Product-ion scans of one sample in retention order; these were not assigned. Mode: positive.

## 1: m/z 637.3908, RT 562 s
**Low (0-10%)** 83.041,106.133,152.986,253.725,258.075,296.883,428.740
**Mid (10-40%)** 255.120,405.261
**High (40-100%)** 637.392

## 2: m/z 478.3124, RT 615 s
**Low (0-10%)** 237.227,280.960,290.034
**Mid (10-40%)** 437.305
**High (40-100%)** 478.311

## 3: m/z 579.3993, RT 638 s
**Low (0-10%)** 98.026,149.044,355.069,457.726
**Mid (10-40%)** 91.057,301.057
**High (40-100%)** 579.400

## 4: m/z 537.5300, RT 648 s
**Mid (10-40%)** 281.294,299.305,537.534
**High (40-100%)** 282.278

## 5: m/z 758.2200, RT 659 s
**Low (0-10%)** 114.073,221.084,283.029,285.009,415.033,429.087,503.107,758.226
**Mid (10-40%)** 73.047,149.044,225.042,239.094,281.051,344.975,355.069,359.027
**High (40-100%)** 91.057,167.055,299.060

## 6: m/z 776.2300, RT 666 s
**Low (0-10%)** 93.036,227.022,239.095,268.978,283.030,303.020,341.018,342.996,344.976,373.080,389.111,447.347,519.143
**Mid (10-40%)** 114.073,149.045,167.055,223.063,225.043,281.050,297.081,429.088,445.119,503.107
**High (40-100%)** 73.047,91.057,285.009,299.061,355.069,359.028,371.101

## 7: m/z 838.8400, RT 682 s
**Low (0-10%)** 294.940,430.911
**Mid (10-40%)** 362.927
**High (40-100%)** 90.977,158.964,226.951

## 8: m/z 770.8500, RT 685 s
**Low (0-10%)** 294.939,498.900
**Mid (10-40%)** 362.927,430.913
**High (40-100%)** 90.977,158.964,226.951

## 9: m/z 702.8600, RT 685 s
**Low (0-10%)** 227.201,362.926,498.897
**Mid (10-40%)** 430.913
**High (40-100%)** 90.976,158.964,226.951

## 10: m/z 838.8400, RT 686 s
**Low (0-10%)** 430.913
**Mid (10-40%)** 90.976,362.925
**High (40-100%)** 158.964,226.951

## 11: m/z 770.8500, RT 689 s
**Low (0-10%)** 430.914,498.900
**Mid (10-40%)** 362.926
**High (40-100%)** 90.977,158.964,226.951

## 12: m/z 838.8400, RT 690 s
**Mid (10-40%)** 362.925
**High (40-100%)** 90.976,158.964,226.951

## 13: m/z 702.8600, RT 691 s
**Low (0-10%)** 227.201,362.926
**Mid (10-40%)** 430.914
**High (40-100%)** 90.976,158.964,226.951

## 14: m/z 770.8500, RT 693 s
**Low (0-10%)** 362.926,430.914,498.902
**High (40-100%)** 90.977,158.964,226.951

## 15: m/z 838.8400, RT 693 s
**Low (0-10%)** 430.913
**Mid (10-40%)** 362.926
**High (40-100%)** 90.977,158.964,226.951

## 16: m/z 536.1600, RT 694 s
**Low (0-10%)** 73.047,114.073,223.063,225.043,239.095,283.030,359.028,415.036,503.107
**Mid (10-40%)** 91.057,149.045,167.055,281.050,344.976,519.138,536.164
**High (40-100%)** 299.061

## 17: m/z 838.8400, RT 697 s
**Low (0-10%)** 430.913
**Mid (10-40%)** 362.925
**High (40-100%)** 90.976,158.964,226.951

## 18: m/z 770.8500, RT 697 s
**Low (0-10%)** 430.913,498.903
**Mid (10-40%)** 362.926
**High (40-100%)** 90.977,158.964,226.951

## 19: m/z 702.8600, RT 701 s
**Low (0-10%)** 227.200,362.925
**Mid (10-40%)** 430.912
**High (40-100%)** 90.976,158.964,226.951

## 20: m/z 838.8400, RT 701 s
**Low (0-10%)** 430.914,566.884
**Mid (10-40%)** 362.927
**High (40-100%)** 90.977,158.964,226.951

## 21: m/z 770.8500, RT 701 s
**Low (0-10%)** 226.928,362.927,430.915,498.899
**High (40-100%)** 90.976,158.964,226.951

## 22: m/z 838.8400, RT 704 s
**Low (0-10%)** 430.914,566.890
**Mid (10-40%)** 362.926
**High (40-100%)** 90.976,158.964,226.951

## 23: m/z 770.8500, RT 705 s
**Low (0-10%)** 362.926,430.914,498.899
**High (40-100%)** 90.976,158.964,226.951

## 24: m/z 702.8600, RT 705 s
**Low (0-10%)** 227.200,362.926,498.897
**Mid (10-40%)** 430.913
**High (40-100%)** 90.977,158.964,226.951

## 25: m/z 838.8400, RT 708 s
**Low (0-10%)** 430.911
**Mid (10-40%)** 362.926
**High (40-100%)** 90.977,158.964,226.951

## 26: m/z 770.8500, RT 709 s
**Low (0-10%)** 430.914,498.900
**Mid (10-40%)** 362.926
**High (40-100%)** 90.976,158.964,226.951

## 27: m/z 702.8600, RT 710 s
**Low (0-10%)** 227.200,362.925,566.888
**Mid (10-40%)** 430.914
**High (40-100%)** 90.977,158.964,226.951

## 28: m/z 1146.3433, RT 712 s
**Low (0-10%)** 59.055,163.048,225.043,239.094,286.011,287.006,300.060,310.286,357.070,360.029,361.026,1085.663
**Mid (10-40%)** 114.073,167.055,299.061,356.070,359.028,372.104,445.120
**High (40-100%)** 73.047,91.057,285.009,355.069,371.101

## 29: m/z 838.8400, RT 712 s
**Low (0-10%)** 430.913
**Mid (10-40%)** 362.926
**High (40-100%)** 90.977,158.964,226.951

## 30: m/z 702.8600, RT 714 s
**Low (0-10%)** 227.200,362.924,498.901,566.888
**Mid (10-40%)** 430.913
**High (40-100%)** 90.976,158.964,226.951

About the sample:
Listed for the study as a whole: Phaeomoniella chlamydospora, Phaeoacremonium aleophilum, Eutypa lata
Mass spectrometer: Q Exactive
Material: fungal culture extract
Study: Fungal Siderophores
Keywords: Wine, Fungus, Siderophore
MassIVE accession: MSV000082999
